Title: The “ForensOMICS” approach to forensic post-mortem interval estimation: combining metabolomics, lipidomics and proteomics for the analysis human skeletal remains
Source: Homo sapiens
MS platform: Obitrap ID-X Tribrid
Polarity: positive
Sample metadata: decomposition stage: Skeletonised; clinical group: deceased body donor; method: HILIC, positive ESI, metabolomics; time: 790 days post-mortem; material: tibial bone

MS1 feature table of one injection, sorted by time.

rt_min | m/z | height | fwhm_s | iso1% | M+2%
4.26 | 464.633 | 1.3e5 | 4 | - | -
4.26 | 173.463 | 1.3e5 | 4 | - | -
4.26 | 508.456 | 1.2e5 | 6 | - | -
4.26 | 597.749 | 1.2e5 | 7 | - | -
4.26 | 656.529 | 1.1e5 | 4 | - | -
4.26 | 887.606 | 1.1e5 | 2 | 46 | -
4.26 | 329.181 | 1.0e5 | 7 | - | -
4.26 | 379.159 | 1.0e5 | 7 | - | -
4.26 | 419.315 | 1.0e5 | 8 | - | -
4.26 | 286.139 | 9.4e4 | 3 | - | -
4.26 | 628.380 | 9.1e4 | 7 | - | -
4.26 | 622.394 | 8.9e4 | 5 | - | -
4.26 | 365.180 | 8.6e4 | 5 | - | -
4.26 | 157.060 | 8.6e4 | 5 | - | -
4.26 | 414.234 | 7.6e4 | 10 | - | -
4.28 | 124.086 | 3.0e5 | 6 | - | -
4.31 | 158.092 | 1.5e5 | 5 | - | -
4.31 | 114.102 | 9.6e4 | 5 | - | -
4.31 | 240.095 | 8.4e4 | 6 | - | -
4.31 | 357.176 | 6.4e4 | 9 | - | -
4.31 | 184.107 | 5.5e4 | 5 | - | -
4.31 | 455.261 | 5.4e4 | 9 | - | -
4.32 | 238.118 | 7.3e4 | 4 | - | -
4.32 | 436.216 | 5.8e4 | 8 | - | -
4.32 | 492.206 | 5.0e4 | 6 | - | -
4.35 | 128.107 | 1.6e5 | 5 | - | -
4.35 | 252.095 | 9.9e4 | 5 | - | -
4.36 | 602.441 | 1.8e5 | 6 | - | -
4.36 | 775.984 | 1.5e5 | 2 | - | -
4.36 | 762.531 | 1.5e5 | 6 | 63 | -
4.36 | 281.123 | 1.2e5 | 5 | - | -
4.36 | 622.439 | 9.6e4 | 6 | - | -
4.36 | 111.091 | 8.1e4 | 9 | - | -
4.36 | 924.640 | 7.8e4 | 2 | - | -
4.36 | 815.075 | 7.8e4 | 9 | - | -
4.36 | 352.161 | 6.7e4 | 4 | - | -
4.36 | 440.249 | 6.6e4 | 6 | - | -
4.36 | 483.407 | 6.3e4 | 3 | - | -
4.36 | 886.049 | 6.3e4 | 6 | - | -
4.36 | 429.179 | 6.2e4 | 8 | - | -
